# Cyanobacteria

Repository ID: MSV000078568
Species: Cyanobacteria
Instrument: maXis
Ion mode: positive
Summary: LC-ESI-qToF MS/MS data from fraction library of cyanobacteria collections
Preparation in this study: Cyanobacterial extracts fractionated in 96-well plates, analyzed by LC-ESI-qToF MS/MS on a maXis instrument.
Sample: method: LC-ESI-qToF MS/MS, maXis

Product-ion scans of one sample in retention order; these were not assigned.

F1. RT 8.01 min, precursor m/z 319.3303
235.201; 70 / 274.188; 66 / 275.888; 70 / 276.103; 83 / 277.217; 96 / 282.294; 66 / 290.890; 75 / 295.870; 66 / 297.017; 100 / 315.185; 79 / 317.134; 91

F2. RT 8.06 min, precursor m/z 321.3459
127.107; 7 / 149.128; 7 / 162.970; 6 / 163.107; 6 / 165.093; 7 / 232.114; 7 / 235.186; 8 / 247.918; 7 / 249.971; 6 / 262.017; 7 / 280.742; 7 / 319.141; 17 / 319.186; 6 / 319.224; 100

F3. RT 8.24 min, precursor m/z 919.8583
158.965; 59 / 241.124; 65 / 335.946; 56 / 349.208; 62 / 381.177; 70 / 543.958; 62 / 591.253; 100 / 657.987; 63 / 677.982; 61 / 796.255; 62 / 804.791; 69 / 859.271; 69 / 870.601; 61 / 901.799; 61

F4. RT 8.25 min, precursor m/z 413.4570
198.080; 78 / 254.991; 53 / 265.948; 53 / 273.026; 67 / 281.185; 53 / 301.137; 100 / 337.229; 70 / 354.950; 58 / 356.248; 58 / 371.154; 89 / 373.196; 60 / 387.224; 59 / 411.209; 55 / 411.827; 55

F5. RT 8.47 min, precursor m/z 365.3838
110.030; 19 / 123.041; 14 / 193.120; 14 / 221.149; 17 / 222.157; 42 / 235.126; 12 / 237.146; 14 / 251.157; 15 / 263.159; 100 / 264.163; 13 / 291.189; 39 / 347.253; 15 / 348.254; 16 / 363.232; 18

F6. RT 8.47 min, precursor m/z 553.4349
161.133; 37 / 293.986; 37 / 305.138; 39 / 360.123; 44 / 365.258; 39 / 405.174; 43 / 419.179; 100 / 432.484; 62 / 447.278; 37 / 469.873; 38 / 493.547; 37 / 516.825; 39 / 540.482; 42 / 551.357; 66

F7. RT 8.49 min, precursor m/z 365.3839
149.106; 7 / 158.962; 9 / 193.118; 9 / 208.146; 5 / 222.157; 12 / 227.159; 5 / 251.160; 6 / 262.150; 6 / 263.159; 100 / 264.163; 34 / 291.191; 10 / 347.256; 11 / 363.160; 8 / 363.244; 9

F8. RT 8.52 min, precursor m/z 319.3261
129.826; 84 / 151.112; 64 / 184.890; 100 / 192.883; 71 / 208.063; 71 / 220.890; 76 / 235.888; 75 / 243.149; 64 / 250.105; 80 / 299.031; 84 / 317.120; 65 / 317.181; 73 / 317.238; 93

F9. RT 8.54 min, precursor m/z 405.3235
135.121; 2 / 202.040; 2 / 283.178; 5 / 284.187; 3 / 285.173; 3 / 315.206; 10 / 316.210; 4 / 347.235; 7 / 348.229; 5 / 355.196; 9 / 369.215; 100 / 370.220; 25 / 371.213; 32 / 372.218; 5

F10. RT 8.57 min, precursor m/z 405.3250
283.181; 6 / 285.178; 2 / 315.207; 10 / 316.207; 3 / 347.231; 3 / 355.202; 5 / 369.216; 100 / 370.218; 21 / 371.214; 18 / 372.216; 4

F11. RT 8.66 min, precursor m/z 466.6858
135.047; 61 / 206.070; 55 / 214.248; 100 / 262.923; 54 / 289.879; 48 / 314.129; 58 / 352.902; 52 / 382.335; 56 / 387.127; 47 / 395.199; 49 / 447.013; 63 / 450.043; 45 / 463.276; 49 / 464.327; 47

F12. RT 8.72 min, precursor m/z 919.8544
226.952; 92 / 342.958; 43 / 383.861; 40 / 465.389; 41 / 498.892; 45 / 534.811; 43 / 559.775; 50 / 592.261; 49 / 677.312; 100 / 677.983; 54 / 789.971; 49 / 791.549; 49 / 858.218; 41 / 871.584; 47

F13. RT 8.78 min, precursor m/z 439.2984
317.141; 7 / 331.259; 6 / 349.167; 12 / 351.167; 15 / 367.198; 23 / 369.195; 10 / 373.270; 10 / 381.195; 11 / 389.158; 7 / 403.176; 100 / 404.181; 29 / 405.172; 41 / 406.172; 10 / 407.175; 7

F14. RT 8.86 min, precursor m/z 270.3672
124.119; 57 / 133.099; 66 / 140.106; 72 / 143.013; 58 / 155.116; 100 / 156.107; 78 / 167.143; 76 / 180.935; 72 / 201.154; 66 / 242.010; 58 / 245.146; 67 / 250.160; 66 / 251.202; 67 / 252.207; 63

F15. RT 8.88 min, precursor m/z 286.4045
126.100; 82 / 187.868; 82 / 217.198; 95 / 229.032; 93 / 268.292; 100 / 275.264; 82 / 284.296; 89

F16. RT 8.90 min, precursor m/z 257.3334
103.075; 100 / 107.079; 65 / 115.075; 70 / 131.102; 54 / 153.124; 57 / 157.122; 58 / 159.135; 66 / 181.157; 82 / 185.122; 55 / 195.170; 52 / 197.151; 58 / 213.878; 58 / 215.203; 75 / 255.137; 55

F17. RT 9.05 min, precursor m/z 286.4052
123.116; 4 / 125.891; 4 / 128.971; 4 / 181.014; 4 / 197.131; 6 / 206.939; 5 / 220.941; 5 / 226.949; 7 / 240.904; 5 / 243.975; 4 / 246.083; 4 / 257.241; 4 / 268.294; 4 / 284.293; 100

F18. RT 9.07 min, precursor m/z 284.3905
102.091; 73 / 114.090; 75 / 116.109; 67 / 135.052; 66 / 135.117; 100 / 139.105; 77 / 159.990; 92 / 166.794; 80 / 172.167; 66 / 195.119; 67 / 206.925; 86 / 237.188; 70 / 261.191; 95 / 268.299; 97

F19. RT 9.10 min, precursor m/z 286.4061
93.060; 10 / 102.087; 8 / 116.105; 12 / 127.151; 9 / 144.103; 8 / 145.193; 8 / 162.018; 9 / 218.998; 9 / 229.103; 8 / 240.228; 9 / 243.881; 8 / 275.150; 14 / 275.249; 8 / 284.292; 100

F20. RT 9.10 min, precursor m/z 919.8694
221.111; 53 / 226.950; 100 / 283.102; 61 / 320.864; 56 / 352.893; 52 / 591.244; 69 / 640.328; 56 / 659.288; 59 / 677.972; 67 / 745.797; 55 / 819.731; 68 / 851.573; 60 / 913.900; 64 / 916.598; 96

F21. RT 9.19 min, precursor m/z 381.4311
91.052; 31 / 109.102; 45 / 161.131; 31 / 174.946; 33 / 242.774; 32 / 273.779; 30 / 295.154; 27 / 313.206; 30 / 321.154; 31 / 335.004; 28 / 351.183; 100 / 352.182; 29 / 353.180; 28 / 358.790; 28

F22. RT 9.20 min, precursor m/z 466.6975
158.971; 66 / 177.108; 68 / 183.211; 54 / 215.251; 50 / 227.027; 53 / 242.289; 76 / 243.295; 58 / 283.243; 76 / 332.870; 49 / 334.818; 65 / 362.925; 54 / 406.768; 50 / 436.389; 61 / 463.774; 100

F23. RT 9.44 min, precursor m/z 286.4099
144.107; 72 / 147.096; 86 / 152.029; 62 / 161.126; 47 / 163.145; 51 / 207.138; 68 / 208.158; 47 / 211.085; 49 / 213.221; 54 / 220.933; 95 / 230.875; 55 / 245.875; 55 / 268.301; 68 / 284.289; 100

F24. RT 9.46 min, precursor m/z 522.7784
133.959; 65 / 144.988; 66 / 173.148; 61 / 199.107; 57 / 242.926; 65 / 243.178; 73 / 252.879; 62 / 276.794; 62 / 292.988; 59 / 320.857; 100 / 321.857; 57 / 347.276; 55 / 453.954; 59 / 463.252; 63

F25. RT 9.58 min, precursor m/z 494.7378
158.967; 19 / 166.087; 18 / 226.953; 100 / 227.946; 19 / 270.313; 18 / 288.923; 59 / 294.941; 20 / 310.833; 23 / 362.924; 43 / 419.354; 18 / 430.924; 22 / 434.479; 19 / 492.553; 36 / 493.154; 19

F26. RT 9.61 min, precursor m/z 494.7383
158.965; 36 / 225.104; 30 / 226.954; 100 / 261.814; 32 / 288.920; 70 / 326.162; 33 / 356.086; 30 / 356.913; 30 / 358.146; 49 / 361.888; 30 / 362.929; 95 / 425.263; 30 / 472.787; 32 / 480.250; 42

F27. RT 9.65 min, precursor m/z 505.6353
175.136; 82 / 241.904; 80 / 252.882; 85 / 285.297; 87 / 308.211; 83 / 320.866; 100 / 321.853; 72 / 371.164; 80 / 416.266; 80 / 441.308; 73 / 503.264; 83 / 503.325; 77 / 503.463; 98 / 503.800; 73

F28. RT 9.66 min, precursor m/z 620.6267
107.851; 95 / 220.938; 86 / 226.949; 84 / 263.122; 93 / 264.124; 88 / 283.210; 91 / 311.289; 86 / 320.220; 91 / 329.166; 88 / 379.913; 88 / 416.859; 98 / 579.140; 100 / 618.117; 91 / 618.453; 98

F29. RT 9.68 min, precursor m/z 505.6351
217.755; 74 / 226.949; 100 / 235.125; 97 / 239.912; 61 / 245.099; 78 / 288.925; 71 / 298.854; 65 / 320.876; 68 / 350.695; 65 / 369.146; 67 / 461.083; 68 / 467.797; 77 / 503.318; 90 / 503.367; 94

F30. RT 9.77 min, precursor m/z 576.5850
177.106; 25 / 191.111; 25 / 226.952; 100 / 246.081; 22 / 276.156; 26 / 277.172; 24 / 306.898; 22 / 358.270; 23 / 505.453; 59 / 541.349; 26 / 565.389; 35 / 565.890; 23 / 574.370; 24 / 574.401; 48

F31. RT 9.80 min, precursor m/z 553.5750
155.099; 55 / 199.124; 46 / 226.949; 100 / 281.899; 45 / 466.969; 49 / 503.837; 58 / 510.905; 45 / 543.376; 62 / 550.630; 63 / 550.701; 55 / 551.293; 59 / 551.354; 55 / 551.560; 63 / 551.613; 77

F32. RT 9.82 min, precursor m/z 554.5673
105.069; 62 / 199.987; 61 / 232.129; 55 / 262.110; 56 / 276.146; 71 / 352.898; 55 / 375.844; 61 / 438.279; 60 / 543.888; 56 / 544.376; 100 / 551.357; 98 / 551.630; 58 / 552.756; 64 / 554.572; 81

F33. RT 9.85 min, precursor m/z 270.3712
127.072; 83 / 141.978; 70 / 155.106; 94 / 184.885; 96 / 202.995; 89 / 203.069; 81 / 207.792; 83 / 209.908; 83 / 222.146; 100 / 223.171; 62 / 252.269; 77 / 256.860; 66 / 267.150; 83

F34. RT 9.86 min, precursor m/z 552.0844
135.000; 75 / 139.984; 67 / 175.144; 75 / 264.171; 85 / 283.184; 76 / 337.095; 98 / 341.030; 80 / 435.293; 69 / 492.542; 71 / 508.869; 71 / 511.913; 95 / 531.696; 100 / 543.368; 82 / 545.868; 87

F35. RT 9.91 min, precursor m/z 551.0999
186.121; 52 / 210.118; 43 / 223.061; 41 / 263.171; 42 / 264.937; 41 / 407.319; 60 / 414.888; 43 / 424.894; 50 / 426.437; 43 / 542.386; 53 / 543.379; 48 / 548.592; 47 / 548.829; 100 / 549.440; 56

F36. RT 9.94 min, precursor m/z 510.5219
199.121; 18 / 210.116; 20 / 214.147; 20 / 226.947; 24 / 254.143; 20 / 268.302; 21 / 374.210; 17 / 499.362; 20 / 507.312; 22 / 508.322; 22 / 508.364; 31 / 508.545; 50 / 508.581; 100 / 508.801; 18

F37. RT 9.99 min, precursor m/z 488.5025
226.951; 77 / 288.930; 68 / 353.903; 68 / 364.177; 77 / 401.352; 70 / 419.243; 64 / 423.691; 68 / 425.192; 79 / 452.822; 97 / 477.344; 71 / 477.862; 67 / 477.927; 68 / 486.344; 83 / 486.504; 100

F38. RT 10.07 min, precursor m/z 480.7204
137.132; 100 / 169.045; 64 / 226.949; 80 / 242.283; 53 / 254.276; 59 / 326.901; 59 / 329.244; 68 / 348.881; 64 / 372.152; 71 / 428.166; 59 / 441.337; 66 / 478.480; 54 / 478.548; 66

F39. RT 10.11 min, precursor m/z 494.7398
188.104; 16 / 226.949; 100 / 242.279; 20 / 243.300; 16 / 245.101; 17 / 259.733; 16 / 288.917; 24 / 294.932; 25 / 362.924; 18 / 430.901; 16 / 471.816; 15 / 483.309; 17 / 492.547; 16 / 493.109; 15

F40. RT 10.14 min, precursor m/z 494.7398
157.082; 14 / 226.949; 100 / 228.119; 13 / 243.282; 15 / 251.128; 13 / 280.123; 12 / 288.919; 22 / 362.927; 64 / 363.924; 19 / 430.921; 14 / 471.792; 21 / 490.201; 13 / 492.549; 38 / 492.795; 18

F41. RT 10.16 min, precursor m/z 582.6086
173.095; 70 / 226.951; 94 / 252.873; 77 / 254.320; 71 / 296.940; 84 / 306.906; 72 / 312.940; 74 / 323.135; 72 / 362.928; 100 / 403.295; 78 / 445.878; 91 / 447.910; 74 / 579.908; 78 / 580.541; 71

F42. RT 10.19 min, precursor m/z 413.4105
171.078; 15 / 172.120; 14 / 245.101; 12 / 280.887; 14 / 301.052; 11 / 301.134; 38 / 302.149; 15 / 343.119; 19 / 349.094; 14 / 353.285; 12 / 371.163; 74 / 410.472; 100 / 411.311; 22 / 411.475; 51

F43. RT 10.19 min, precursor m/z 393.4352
123.148; 10 / 149.022; 100 / 149.055; 14 / 150.026; 24 / 158.961; 10 / 167.031; 23 / 168.033; 9 / 279.165; 12 / 279.188; 10 / 308.070; 10 / 329.234; 9 / 369.811; 12 / 391.278; 12

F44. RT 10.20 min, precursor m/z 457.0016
184.883; 12 / 189.010; 20 / 217.162; 9 / 274.099; 10 / 301.126; 12 / 302.151; 9 / 325.170; 9 / 393.213; 10 / 413.266; 100 / 414.267; 77 / 415.274; 28 / 416.271; 13 / 455.288; 10 / 455.332; 17

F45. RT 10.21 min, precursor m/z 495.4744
158.963; 27 / 175.961; 14 / 226.951; 100 / 239.954; 13 / 242.281; 14 / 270.313; 13 / 272.171; 13 / 336.801; 14 / 408.149; 15 / 413.260; 16 / 414.267; 45 / 415.268; 16 / 436.238; 15 / 458.556; 15

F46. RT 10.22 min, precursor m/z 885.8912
226.950; 2 / 301.135; 4 / 302.146; 2 / 362.924; 3 / 413.266; 26 / 414.269; 11 / 415.266; 3 / 492.552; 2 / 494.567; 20 / 495.299; 100 / 495.568; 3 / 496.302; 30 / 497.303; 7 / 498.902; 2

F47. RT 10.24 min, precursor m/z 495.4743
90.974; 20 / 158.958; 27 / 165.123; 18 / 199.095; 20 / 226.950; 100 / 255.092; 17 / 343.233; 18 / 362.928; 24 / 363.114; 16 / 413.256; 41 / 414.265; 25 / 415.270; 35 / 455.132; 18 / 493.552; 21

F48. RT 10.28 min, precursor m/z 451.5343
158.966; 11 / 235.133; 8 / 277.942; 9 / 289.712; 14 / 306.880; 8 / 306.904; 10 / 321.263; 9 / 322.748; 10 / 394.836; 9 / 413.263; 100 / 414.273; 16 / 419.347; 8 / 431.280; 8 / 449.272; 8

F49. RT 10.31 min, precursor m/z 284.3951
95.925; 68 / 110.094; 70 / 163.152; 100 / 166.147; 80 / 196.969; 70 / 205.068; 83 / 205.191; 67 / 231.113; 70 / 234.209; 77 / 237.222; 80 / 243.884; 68 / 252.144; 67 / 266.283; 78 / 282.273; 71

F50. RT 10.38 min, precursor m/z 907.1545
226.948; 100 / 228.214; 11 / 311.289; 11 / 362.924; 14 / 428.897; 10 / 430.916; 21 / 522.603; 15 / 524.849; 14 / 634.870; 14 / 702.866; 13 / 740.851; 12 / 770.857; 20 / 772.707; 11 / 838.850; 11

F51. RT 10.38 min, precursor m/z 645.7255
140.139; 39 / 182.894; 42 / 226.949; 100 / 260.890; 42 / 296.945; 53 / 333.268; 38 / 334.273; 40 / 441.813; 50 / 442.885; 47 / 510.857; 47 / 511.334; 48 / 534.774; 57 / 600.628; 40 / 630.609; 39

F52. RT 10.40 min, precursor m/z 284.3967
139.110; 45 / 168.094; 43 / 217.119; 100 / 220.879; 55 / 226.246; 53 / 231.218; 47 / 237.110; 47 / 242.843; 48 / 243.130; 78 / 247.250; 48 / 261.899; 49 / 265.183; 67 / 282.207; 51 / 282.276; 43

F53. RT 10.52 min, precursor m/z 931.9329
226.951; 50 / 521.254; 38 / 537.224; 71 / 547.227; 34 / 565.245; 52 / 566.245; 44 / 593.274; 100 / 594.276; 96 / 595.499; 30 / 607.250; 45 / 613.241; 59 / 653.294; 68 / 654.293; 29 / 844.563; 29

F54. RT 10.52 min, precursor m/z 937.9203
103.975; 8 / 226.949; 27 / 294.933; 9 / 430.924; 11 / 456.840; 10 / 498.907; 10 / 537.223; 100 / 538.226; 29 / 539.227; 10 / 613.237; 45 / 614.246; 42 / 659.280; 29 / 660.284; 15 / 702.861; 9

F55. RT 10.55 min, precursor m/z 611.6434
95.094; 76 / 158.965; 53 / 213.106; 52 / 226.945; 100 / 309.081; 55 / 348.886; 58 / 413.255; 52 / 438.194; 61 / 469.400; 55 / 562.419; 54 / 569.378; 70 / 578.851; 59 / 608.420; 57 / 608.674; 67

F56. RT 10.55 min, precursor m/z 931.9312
226.947; 49 / 242.930; 30 / 521.249; 31 / 537.226; 100 / 565.240; 77 / 566.243; 33 / 593.276; 64 / 594.282; 37 / 607.253; 31 / 613.240; 32 / 653.294; 54 / 654.292; 47 / 659.277; 31 / 885.558; 25

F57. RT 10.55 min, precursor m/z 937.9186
226.946; 58 / 414.271; 11 / 430.913; 14 / 443.894; 11 / 498.887; 14 / 537.226; 100 / 538.230; 43 / 539.232; 14 / 571.250; 12 / 613.243; 51 / 614.240; 22 / 659.278; 28 / 660.292; 30 / 702.847; 12

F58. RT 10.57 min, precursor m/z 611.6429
135.003; 75 / 185.135; 92 / 226.954; 97 / 271.058; 73 / 284.266; 91 / 319.257; 81 / 336.916; 100 / 389.251; 87 / 404.925; 91 / 408.174; 70 / 409.341; 71 / 514.873; 73 / 578.378; 71 / 608.951; 76

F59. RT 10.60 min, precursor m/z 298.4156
64.057; 69 / 113.059; 64 / 149.098; 72 / 152.050; 63 / 184.886; 100 / 251.243; 66 / 252.197; 78 / 257.093; 59 / 277.888; 55 / 284.176; 55

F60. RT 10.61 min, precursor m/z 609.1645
158.966; 69 / 214.150; 56 / 228.958; 49 / 254.154; 48 / 272.196; 45 / 294.939; 50 / 336.923; 48 / 362.903; 46 / 472.903; 100 / 474.896; 43 / 577.875; 54 / 601.459; 57 / 605.717; 46 / 606.899; 48

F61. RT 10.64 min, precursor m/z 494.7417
158.961; 16 / 226.951; 100 / 270.309; 12 / 288.932; 13 / 362.922; 24 / 362.958; 9 / 365.048; 10 / 420.777; 9 / 423.778; 12 / 435.728; 8 / 471.799; 10 / 489.164; 9 / 492.327; 9 / 492.553; 20

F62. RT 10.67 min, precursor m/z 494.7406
156.987; 11 / 158.961; 19 / 226.949; 100 / 242.248; 12 / 257.278; 12 / 286.314; 11 / 294.938; 13 / 330.870; 11 / 362.925; 14 / 417.258; 11 / 420.883; 11 / 425.127; 12 / 453.785; 24 / 492.545; 22

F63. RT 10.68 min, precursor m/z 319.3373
184.888; 100 / 185.094; 46 / 252.877; 99 / 317.166; 52 / 317.312; 45

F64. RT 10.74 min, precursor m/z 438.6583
123.041; 47 / 133.099; 51 / 184.101; 47 / 238.910; 49 / 286.307; 100 / 288.913; 49 / 306.896; 57 / 321.868; 48 / 346.788; 46 / 349.703; 46 / 371.162; 53 / 372.163; 68 / 389.179; 58 / 425.519; 53

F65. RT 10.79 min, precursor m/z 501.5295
158.963; 15 / 159.968; 11 / 203.101; 70 / 204.106; 20 / 226.949; 100 / 249.144; 14 / 263.160; 96 / 264.162; 15 / 318.877; 11 / 319.223; 19 / 362.924; 17 / 363.926; 14 / 468.295; 12 / 498.860; 12

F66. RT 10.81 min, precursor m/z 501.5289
158.963; 25 / 184.889; 20 / 203.103; 49 / 204.107; 13 / 226.949; 100 / 227.954; 12 / 235.126; 21 / 263.160; 60 / 264.162; 17 / 294.936; 12 / 319.226; 16 / 337.232; 11 / 362.924; 17 / 388.849; 13

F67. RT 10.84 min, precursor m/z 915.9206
503.242; 20 / 531.236; 19 / 559.238; 34 / 560.233; 18 / 577.280; 45 / 578.284; 24 / 579.251; 28 / 590.249; 19 / 591.258; 100 / 592.262; 57 / 637.304; 29 / 638.305; 32 / 639.282; 18 / 870.556; 19

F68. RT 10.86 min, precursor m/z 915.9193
226.950; 29 / 503.245; 15 / 522.592; 12 / 531.237; 30 / 559.229; 20 / 560.232; 13 / 577.285; 26 / 590.254; 12 / 591.261; 100 / 592.265; 59 / 593.266; 15 / 637.300; 20 / 869.557; 12 / 870.557; 15

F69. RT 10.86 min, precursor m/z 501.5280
61.923; 11 / 158.962; 15 / 203.104; 100 / 204.107; 23 / 226.950; 77 / 235.127; 31 / 263.162; 35 / 264.166; 12 / 319.226; 10 / 320.861; 14 / 362.928; 28 / 417.255; 11 / 443.272; 13 / 499.364; 12

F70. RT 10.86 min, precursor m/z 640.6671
97.101; 48 / 115.109; 64 / 122.093; 49 / 200.954; 52 / 226.957; 66 / 249.157; 65 / 283.260; 74 / 285.274; 58 / 350.831; 52 / 371.166; 100 / 472.957; 51 / 606.886; 57 / 638.959; 57 / 639.097; 53

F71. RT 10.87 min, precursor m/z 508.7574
169.088; 47 / 226.946; 43 / 249.128; 49 / 277.232; 50 / 284.290; 41 / 306.894; 100 / 310.196; 45 / 318.804; 48 / 371.165; 50 / 439.148; 49 / 441.289; 76 / 465.775; 56 / 479.262; 42 / 505.827; 42

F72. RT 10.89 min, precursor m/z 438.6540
186.219; 44 / 197.799; 40 / 274.736; 43 / 296.285; 72 / 301.075; 40 / 319.137; 52 / 321.878; 63 / 338.683; 43 / 371.164; 100 / 372.169; 55 / 373.154; 45 / 378.148; 41 / 423.981; 39 / 436.287; 41

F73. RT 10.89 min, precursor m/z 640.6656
108.083; 33 / 173.152; 35 / 185.129; 46 / 218.920; 32 / 226.951; 100 / 306.892; 33 / 357.282; 38 / 366.854; 33 / 366.903; 31 / 371.234; 32 / 472.899; 34 / 574.340; 36 / 637.906; 33 / 637.976; 48

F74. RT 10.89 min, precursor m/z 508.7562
135.051; 62 / 184.889; 55 / 226.951; 92 / 232.130; 63 / 254.284; 90 / 257.266; 55 / 284.264; 56 / 306.895; 84 / 371.157; 72 / 439.146; 92 / 441.278; 100 / 442.297; 60 / 443.201; 59 / 506.523; 64

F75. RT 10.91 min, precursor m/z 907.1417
158.961; 15 / 226.951; 100 / 294.942; 10 / 362.923; 27 / 430.912; 19 / 498.894; 16 / 506.315; 9 / 566.882; 14 / 634.878; 17 / 702.861; 18 / 770.857; 19 / 838.824; 14 / 903.598; 12 / 905.527; 9

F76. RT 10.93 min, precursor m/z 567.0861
158.964; 32 / 162.999; 7 / 226.949; 100 / 227.957; 7 / 285.273; 10 / 294.939; 39 / 296.863; 7 / 362.927; 90 / 363.930; 9 / 430.915; 56 / 455.266; 7 / 476.938; 7 / 498.893; 8 / 525.313; 7

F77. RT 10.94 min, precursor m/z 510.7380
226.949; 19 / 227.955; 11 / 254.282; 9 / 282.309; 9 / 306.899; 12 / 353.422; 10 / 371.169; 10 / 422.163; 10 / 441.297; 18 / 460.388; 9 / 468.795; 10 / 472.092; 9 / 490.540; 9 / 508.576; 100

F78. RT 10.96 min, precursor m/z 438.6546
124.974; 44 / 158.962; 52 / 214.248; 46 / 242.287; 98 / 296.685; 50 / 310.746; 47 / 321.856; 53 / 322.859; 53 / 371.159; 100 / 372.158; 79 / 376.767; 58 / 400.282; 53 / 401.270; 46 / 406.227; 53

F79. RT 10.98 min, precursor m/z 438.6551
184.883; 50 / 192.067; 63 / 214.248; 52 / 227.952; 47 / 242.280; 72 / 270.308; 100 / 286.313; 95 / 371.165; 92 / 373.407; 60 / 380.822; 52 / 399.204; 47 / 402.399; 44 / 436.157; 57 / 436.400; 47

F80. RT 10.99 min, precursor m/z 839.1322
137.128; 7 / 158.968; 9 / 226.948; 100 / 227.949; 7 / 292.913; 8 / 294.937; 12 / 327.231; 7 / 362.922; 8 / 430.913; 26 / 498.905; 7 / 566.886; 13 / 567.885; 8 / 634.866; 8 / 702.868; 12

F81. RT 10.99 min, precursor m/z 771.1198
226.949; 100 / 362.925; 21 / 430.913; 28 / 432.920; 9 / 498.896; 13 / 499.903; 11 / 566.891; 20 / 567.894; 11 / 634.872; 15 / 702.860; 19 / 713.464; 11 / 767.502; 10 / 768.727; 9 / 769.488; 10

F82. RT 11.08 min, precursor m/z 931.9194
226.951; 23 / 388.854; 10 / 503.243; 21 / 537.225; 100 / 565.247; 28 / 566.245; 18 / 566.285; 9 / 593.275; 25 / 594.279; 22 / 607.249; 18 / 613.241; 54 / 653.301; 25 / 654.298; 16 / 659.284; 40

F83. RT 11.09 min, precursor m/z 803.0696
101.988; 9 / 158.963; 17 / 183.945; 9 / 226.951; 100 / 362.928; 20 / 430.916; 31 / 431.915; 12 / 442.866; 11 / 498.898; 15 / 499.910; 13 / 501.758; 9 / 524.821; 8 / 592.822; 9 / 720.937; 9

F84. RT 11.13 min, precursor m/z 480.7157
147.945; 78 / 158.960; 58 / 222.049; 80 / 240.270; 59 / 258.275; 61 / 273.208; 58 / 283.972; 59 / 362.347; 61 / 413.184; 66 / 441.300; 100 / 444.232; 58 / 445.861; 64 / 447.463; 71 / 478.363; 58

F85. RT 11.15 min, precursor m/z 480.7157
163.148; 45 / 172.166; 46 / 194.180; 41 / 227.008; 100 / 277.241; 49 / 363.016; 61 / 390.981; 43 / 415.321; 41 / 423.448; 41 / 440.496; 41 / 441.412; 54 / 477.284; 52 / 477.458; 55 / 478.415; 46

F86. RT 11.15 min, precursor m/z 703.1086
55.062; 8 / 159.002; 33 / 184.939; 12 / 203.227; 8 / 227.009; 82 / 294.214; 8 / 345.256; 7 / 363.019; 53 / 397.453; 8 / 431.023; 100 / 432.030; 10 / 433.024; 10 / 499.030; 41 / 567.035; 24

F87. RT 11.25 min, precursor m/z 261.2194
123.104; 92 / 171.152; 73 / 179.077; 53 / 183.100; 71 / 187.871; 100 / 189.078; 86 / 205.066; 75 / 219.210; 100 / 259.149; 78 / 259.197; 78 / 259.248; 90

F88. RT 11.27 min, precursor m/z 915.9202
531.516; 23 / 532.515; 10 / 549.533; 7 / 559.525; 13 / 560.526; 8 / 577.580; 20 / 578.585; 8 / 591.567; 100 / 592.571; 40 / 593.576; 10 / 637.632; 28 / 638.636; 10 / 870.010; 10 / 871.012; 11

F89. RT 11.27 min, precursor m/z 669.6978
100.134; 16 / 159.045; 52 / 215.224; 17 / 227.067; 100 / 331.031; 15 / 363.113; 42 / 431.140; 21 / 497.592; 14 / 499.155; 21 / 499.511; 15 / 518.596; 21 / 667.337; 23 / 667.746; 17 / 667.842; 14

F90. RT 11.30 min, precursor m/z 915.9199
531.513; 15 / 532.518; 11 / 559.524; 11 / 560.527; 9 / 577.581; 23 / 590.560; 8 / 591.567; 100 / 592.571; 39 / 593.572; 7 / 636.626; 9 / 637.633; 20 / 638.635; 10 / 870.012; 13 / 871.014; 9

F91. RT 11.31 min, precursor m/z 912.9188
515.506; 8 / 531.513; 30 / 532.518; 10 / 559.522; 19 / 577.579; 34 / 578.584; 12 / 591.568; 100 / 592.570; 42 / 593.570; 9 / 636.621; 9 / 637.632; 29 / 638.636; 10 / 870.011; 7 / 871.012; 10
